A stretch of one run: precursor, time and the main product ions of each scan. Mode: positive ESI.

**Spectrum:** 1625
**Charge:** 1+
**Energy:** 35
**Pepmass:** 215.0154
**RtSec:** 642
m/z intensità
59.9102 8
62.0412 8
63.0046 9
90.0915 10
110.0114 11
138.9493 10
197.1564 10
215.0154 100

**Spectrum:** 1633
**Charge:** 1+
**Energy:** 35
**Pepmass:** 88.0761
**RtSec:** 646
m/z intensità
52.3677 16
64.6773 15
67.8650 15
72.0812 100
80.2495 16

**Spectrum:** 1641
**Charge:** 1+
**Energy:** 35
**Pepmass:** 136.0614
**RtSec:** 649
m/z intensità
55.1826 3
69.4243 3
82.5193 4
89.5908 3
91.0549 5
102.5517 3
105.7158 4
110.5257 4
136.0615 100

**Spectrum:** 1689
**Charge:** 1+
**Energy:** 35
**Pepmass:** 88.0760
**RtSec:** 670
m/z intensità
62.9551 12
69.0897 14
72.0812 100
81.8721 14

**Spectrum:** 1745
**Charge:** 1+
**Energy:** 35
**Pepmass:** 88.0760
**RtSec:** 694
m/z intensità
59.9581 11
68.9314 12
72.0812 100
73.0847 22

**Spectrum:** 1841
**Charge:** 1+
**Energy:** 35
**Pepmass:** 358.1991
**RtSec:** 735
m/z intensità
212.0945 100

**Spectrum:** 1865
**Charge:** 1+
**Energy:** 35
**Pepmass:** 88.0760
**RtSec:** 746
m/z intensità
52.9952 11
72.0812 100
73.0847 19
82.9651 13

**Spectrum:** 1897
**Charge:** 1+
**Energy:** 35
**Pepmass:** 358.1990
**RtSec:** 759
m/z intensità
212.0945 100

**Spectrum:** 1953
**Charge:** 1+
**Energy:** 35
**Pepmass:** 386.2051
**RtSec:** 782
m/z intensità
60.0564 5
70.0659 3
116.0709 7
158.0927 5
175.1186 100
212.0946 76

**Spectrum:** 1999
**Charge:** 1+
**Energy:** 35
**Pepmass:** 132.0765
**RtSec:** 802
m/z intensità
86.0605 17
86.0971 46
90.0552 94
132.0763 100

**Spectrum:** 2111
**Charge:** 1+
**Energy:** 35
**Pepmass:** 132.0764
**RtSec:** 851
m/z intensità
50.9168 16
86.0604 32
86.0967 95
90.0555 85
132.0767 100

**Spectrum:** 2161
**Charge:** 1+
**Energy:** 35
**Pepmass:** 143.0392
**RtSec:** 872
m/z intensità
97.0080 15
102.0130 3
120.0235 100
124.9373 3
143.0394 4

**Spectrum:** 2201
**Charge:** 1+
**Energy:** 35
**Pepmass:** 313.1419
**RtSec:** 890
m/z intensità
91.0545 100
91.0781 2
149.0231 46
176.0255 3
176.1073 3
193.1330 9

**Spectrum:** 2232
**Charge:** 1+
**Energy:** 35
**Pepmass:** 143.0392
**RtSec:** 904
m/z intensità
96.9817 2
97.0079 16
102.0135 3
119.9868 2
120.0236 100
143.0396 5

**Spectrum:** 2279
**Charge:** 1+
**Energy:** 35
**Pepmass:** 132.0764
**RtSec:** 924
m/z intensità
86.0604 34
86.0970 66
90.0552 100
132.0765 82

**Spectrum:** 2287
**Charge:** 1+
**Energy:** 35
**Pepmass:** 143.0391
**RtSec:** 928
m/z intensità
78.9975 3
97.0078 15
102.0137 3
119.9850 3
120.0236 100
143.0394 3

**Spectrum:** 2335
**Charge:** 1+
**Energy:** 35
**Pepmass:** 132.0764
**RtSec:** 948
m/z intensità
86.0606 46
86.0971 80
90.0557 73
132.0769 100

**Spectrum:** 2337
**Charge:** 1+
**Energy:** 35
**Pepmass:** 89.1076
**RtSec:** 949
m/z intensità
72.0813 100

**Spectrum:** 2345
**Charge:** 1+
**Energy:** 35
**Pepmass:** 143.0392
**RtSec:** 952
m/z intensità
97.0078 17
102.0135 3
120.0235 100
143.0390 4

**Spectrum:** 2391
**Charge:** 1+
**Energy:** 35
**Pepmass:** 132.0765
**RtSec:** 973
m/z intensità
86.0605 50
86.0968 100
90.0554 97
132.0773 95

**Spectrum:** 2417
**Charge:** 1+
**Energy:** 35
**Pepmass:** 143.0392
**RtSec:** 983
m/z intensità
97.0079 15
98.0604 2
102.0132 4
120.0236 100
120.0572 2
143.0393 2

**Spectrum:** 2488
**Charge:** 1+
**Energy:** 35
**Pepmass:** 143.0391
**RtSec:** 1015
m/z intensità
97.0078 15
102.0133 4
120.0235 100
143.0395 3

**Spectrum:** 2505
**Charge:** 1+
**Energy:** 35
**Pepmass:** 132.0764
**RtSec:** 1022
m/z intensità
52.0126 34
62.0810 38
86.0604 51
86.0971 100
90.0556 84
105.8639 43
111.0656 42
132.0767 57

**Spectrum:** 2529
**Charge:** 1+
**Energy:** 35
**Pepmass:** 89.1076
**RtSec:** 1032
m/z intensità
72.0812 100

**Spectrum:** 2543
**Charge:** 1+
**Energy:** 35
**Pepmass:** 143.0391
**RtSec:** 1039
m/z intensità
97.0078 19
102.0132 2
120.0235 100
143.0394 3

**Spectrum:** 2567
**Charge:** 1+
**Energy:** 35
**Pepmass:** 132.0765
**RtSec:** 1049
m/z intensità
86.0606 54
86.0970 100
90.0555 53
132.0768 40

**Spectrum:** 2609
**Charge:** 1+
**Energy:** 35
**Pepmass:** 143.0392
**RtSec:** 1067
m/z intensità
78.9975 2
97.0078 13
102.0136 3
120.0235 100
143.0394 4

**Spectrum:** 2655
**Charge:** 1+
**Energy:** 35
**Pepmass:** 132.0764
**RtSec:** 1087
m/z intensità
64.9213 39
86.0970 100
132.0760 64

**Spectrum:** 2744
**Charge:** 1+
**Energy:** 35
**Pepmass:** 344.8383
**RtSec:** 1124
m/z intensità
144.9273 3
160.9009 87
176.8749 100

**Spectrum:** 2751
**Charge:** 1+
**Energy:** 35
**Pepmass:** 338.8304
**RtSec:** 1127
m/z intensità
94.9299 5
176.8749 100

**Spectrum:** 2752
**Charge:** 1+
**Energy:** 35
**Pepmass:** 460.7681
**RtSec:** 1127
m/z intensità
160.9015 5
176.8750 100
298.8129 9

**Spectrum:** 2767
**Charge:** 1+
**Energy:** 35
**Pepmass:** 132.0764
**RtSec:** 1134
m/z intensità
86.0606 42
86.0969 100
90.0547 29

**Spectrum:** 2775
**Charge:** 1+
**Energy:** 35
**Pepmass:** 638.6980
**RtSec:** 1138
m/z intensità
176.8750 100
314.7860 12
452.7023 2

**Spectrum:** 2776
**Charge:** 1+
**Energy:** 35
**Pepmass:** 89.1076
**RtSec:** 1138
m/z intensità
72.0450 3
72.0813 100

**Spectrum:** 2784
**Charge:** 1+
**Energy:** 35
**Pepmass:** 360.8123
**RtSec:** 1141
m/z intensità
160.9010 14
176.8749 100

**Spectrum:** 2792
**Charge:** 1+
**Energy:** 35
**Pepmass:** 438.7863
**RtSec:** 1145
m/z intensità
176.8750 100

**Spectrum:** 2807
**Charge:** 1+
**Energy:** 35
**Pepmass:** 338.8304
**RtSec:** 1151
m/z intensità
94.9298 6
176.8750 100

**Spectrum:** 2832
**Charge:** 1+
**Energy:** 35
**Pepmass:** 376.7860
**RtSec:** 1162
m/z intensità
176.8750 100

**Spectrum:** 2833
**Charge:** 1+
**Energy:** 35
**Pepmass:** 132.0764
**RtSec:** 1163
m/z intensità
54.2146 32
58.3021 40
60.8858 51
76.2347 48
86.0973 100
87.8352 41

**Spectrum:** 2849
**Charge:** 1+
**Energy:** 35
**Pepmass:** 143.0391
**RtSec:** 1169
m/z intensità
78.9977 2
97.0029 3
97.0075 12
98.0603 3
102.0128 5
120.0236 100
143.0400 4

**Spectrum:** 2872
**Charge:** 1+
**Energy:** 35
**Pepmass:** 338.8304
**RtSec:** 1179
m/z intensità
94.9300 5
176.8510 3
176.8749 100

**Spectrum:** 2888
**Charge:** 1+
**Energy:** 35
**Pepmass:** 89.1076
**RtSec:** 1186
m/z intensità
72.0450 2
72.0813 100

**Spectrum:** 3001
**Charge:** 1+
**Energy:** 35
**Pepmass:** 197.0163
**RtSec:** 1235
m/z intensità
132.9658 5
150.9767 6
155.9911 6
168.9872 5
174.0007 93
174.9847 100
192.0120 9

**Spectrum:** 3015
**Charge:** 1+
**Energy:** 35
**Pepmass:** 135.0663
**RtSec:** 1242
m/z intensità
60.0535 77
65.3449 85
75.5089 90
77.0836 79
88.7304 100
103.9538 94
122.2840 98
128.4644 95

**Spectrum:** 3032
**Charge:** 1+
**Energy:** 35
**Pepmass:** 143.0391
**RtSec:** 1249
m/z intensità
97.0078 12
102.0130 3
120.0236 100

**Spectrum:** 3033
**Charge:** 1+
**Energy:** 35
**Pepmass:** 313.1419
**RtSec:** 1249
m/z intensità
91.0545 100
144.9276 3
149.0230 49
173.1784 2
176.0253 4
193.1341 7
221.1282 3

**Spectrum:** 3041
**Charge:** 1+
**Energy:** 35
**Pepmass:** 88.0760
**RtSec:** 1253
m/z intensità
58.0384 18
72.0814 100
73.0848 31
77.0151 20

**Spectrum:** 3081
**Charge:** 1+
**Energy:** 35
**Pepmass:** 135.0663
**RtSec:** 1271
m/z intensità
50.6723 67
55.8954 81
79.6897 95
94.8730 80
132.3496 100

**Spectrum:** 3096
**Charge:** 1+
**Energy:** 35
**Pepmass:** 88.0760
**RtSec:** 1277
m/z intensità
72.0813 100
73.0848 11
82.0991 10
85.8769 9

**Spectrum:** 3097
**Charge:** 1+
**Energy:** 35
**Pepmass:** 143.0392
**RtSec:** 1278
m/z intensità
97.0078 17
102.0133 4
120.0236 100
143.0393 3

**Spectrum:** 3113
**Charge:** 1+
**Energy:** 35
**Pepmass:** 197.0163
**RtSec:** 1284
m/z intensità
65.0831 3
75.0281 4
75.8736 3
132.9660 7
150.9765 9
156.9743 4
174.0007 100
174.9845 95
192.0109 9

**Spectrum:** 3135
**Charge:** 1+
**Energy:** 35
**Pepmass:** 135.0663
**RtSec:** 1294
m/z intensità
87.8187 75
88.0762 100
89.5563 79
91.0546 94
91.2880 100

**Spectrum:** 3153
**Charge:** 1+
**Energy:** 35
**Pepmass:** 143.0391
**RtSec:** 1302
m/z intensità
97.0079 16
102.0134 3
120.0235 100
143.0395 3

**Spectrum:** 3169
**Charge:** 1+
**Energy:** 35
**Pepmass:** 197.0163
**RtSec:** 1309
m/z intensità
132.9663 5
150.9762 10
155.9910 7
168.9863 5
174.0007 91
174.9847 100
192.0114 11
192.9954 5

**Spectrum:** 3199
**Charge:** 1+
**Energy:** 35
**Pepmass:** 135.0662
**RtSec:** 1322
m/z intensità
51.1834 76
56.5836 73
63.8005 92
67.5595 94
91.2832 88
91.2884 100

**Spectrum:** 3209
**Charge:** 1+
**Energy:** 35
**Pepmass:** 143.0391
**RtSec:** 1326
m/z intensità
97.0078 15
102.0131 2
120.0235 100
143.0403 2

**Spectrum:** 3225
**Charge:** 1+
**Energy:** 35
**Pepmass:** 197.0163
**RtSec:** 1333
m/z intensità
150.9768 9
165.1939 4
168.9873 6
174.0006 90
174.9844 100
192.0111 6

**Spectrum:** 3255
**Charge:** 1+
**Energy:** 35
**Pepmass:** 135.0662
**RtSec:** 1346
m/z intensità
62.1469 74
62.2722 99
66.6350 89
80.1571 94
88.8336 99
123.7420 95
132.4790 92
132.9616 99
133.2474 100

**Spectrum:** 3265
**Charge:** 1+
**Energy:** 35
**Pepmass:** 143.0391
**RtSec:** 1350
m/z intensità
68.9630 2
97.0078 14
102.0221 3
120.0236 100
120.0576 2
143.0398 5

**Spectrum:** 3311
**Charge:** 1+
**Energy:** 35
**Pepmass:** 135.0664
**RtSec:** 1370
m/z intensità
55.9995 90
73.0267 74
76.8596 83
91.0550 100
91.2834 82

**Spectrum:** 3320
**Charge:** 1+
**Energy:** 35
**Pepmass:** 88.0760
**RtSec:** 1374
m/z intensità
61.8183 13
62.6701 12
72.0812 100

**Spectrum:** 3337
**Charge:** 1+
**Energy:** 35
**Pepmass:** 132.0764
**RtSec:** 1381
m/z intensità
56.9336 29
61.9191 33
86.0969 93
90.0550 57
105.9284 30
119.1559 31
132.0767 100

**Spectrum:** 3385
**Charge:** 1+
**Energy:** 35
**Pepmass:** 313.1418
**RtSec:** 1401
m/z intensità
91.0546 100
148.1120 3
149.0231 47
176.1070 4
193.1340 8
221.1280 2
239.1390 3
268.2641 5

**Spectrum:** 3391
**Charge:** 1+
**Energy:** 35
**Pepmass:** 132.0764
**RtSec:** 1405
m/z intensità
69.0963 29
86.0606 42
86.0969 43
90.0554 100
132.0767 69

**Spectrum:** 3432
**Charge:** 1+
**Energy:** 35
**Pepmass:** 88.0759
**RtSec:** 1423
m/z intensità
55.2330 14
56.0287 13
72.0813 100
79.9530 15

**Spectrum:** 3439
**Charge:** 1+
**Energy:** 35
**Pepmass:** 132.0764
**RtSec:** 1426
m/z intensità
75.0118 35
86.0969 75
90.0555 98
132.0768 100

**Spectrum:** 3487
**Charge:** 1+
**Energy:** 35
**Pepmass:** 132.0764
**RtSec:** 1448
m/z intensità
86.0970 82
90.0555 100
97.0297 30
132.0770 94

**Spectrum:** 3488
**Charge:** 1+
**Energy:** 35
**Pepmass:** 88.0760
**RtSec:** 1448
m/z intensità
72.0813 100

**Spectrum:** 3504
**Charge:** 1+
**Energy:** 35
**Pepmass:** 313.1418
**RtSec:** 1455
m/z intensità
91.0546 100
149.0230 45
176.1073 4
193.1330 8
194.1176 3
221.1281 3
239.1394 2

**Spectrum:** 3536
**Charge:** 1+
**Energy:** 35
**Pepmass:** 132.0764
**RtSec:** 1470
m/z intensità
86.0972 81
90.0553 100
99.9794 27
132.0769 55

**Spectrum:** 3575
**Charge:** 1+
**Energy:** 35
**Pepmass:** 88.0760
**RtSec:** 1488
m/z intensità
58.1100 17
68.5266 18
69.6050 22
72.0814 100

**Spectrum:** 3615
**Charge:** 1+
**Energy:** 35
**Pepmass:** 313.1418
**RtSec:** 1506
m/z intensità
91.0545 100
149.0230 41
176.1069 3
193.1337 8
221.1282 3
239.1397 3

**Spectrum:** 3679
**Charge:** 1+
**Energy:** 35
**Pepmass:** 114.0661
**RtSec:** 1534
m/z intensità
58.0312 4
86.0719 11
114.0663 100

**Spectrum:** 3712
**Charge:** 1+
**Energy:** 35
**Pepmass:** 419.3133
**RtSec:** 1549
m/z intensità
57.0706 18
71.0860 60
85.1015 31
149.0231 100

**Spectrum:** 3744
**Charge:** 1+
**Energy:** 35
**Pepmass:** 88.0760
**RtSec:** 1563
m/z intensità
58.0657 11
64.2763 13
72.0814 100
82.3696 15
85.6810 14

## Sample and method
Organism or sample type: Mus musculus
Mass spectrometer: Thermo Q Exactive Orbitrap
This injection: time: embryonic day 15; treatment: 13C-glucose infusion of dam for 3 hours; material: fetal brain; genotype: wild type dam; health: normal pregnancy (euglycemic)
Project: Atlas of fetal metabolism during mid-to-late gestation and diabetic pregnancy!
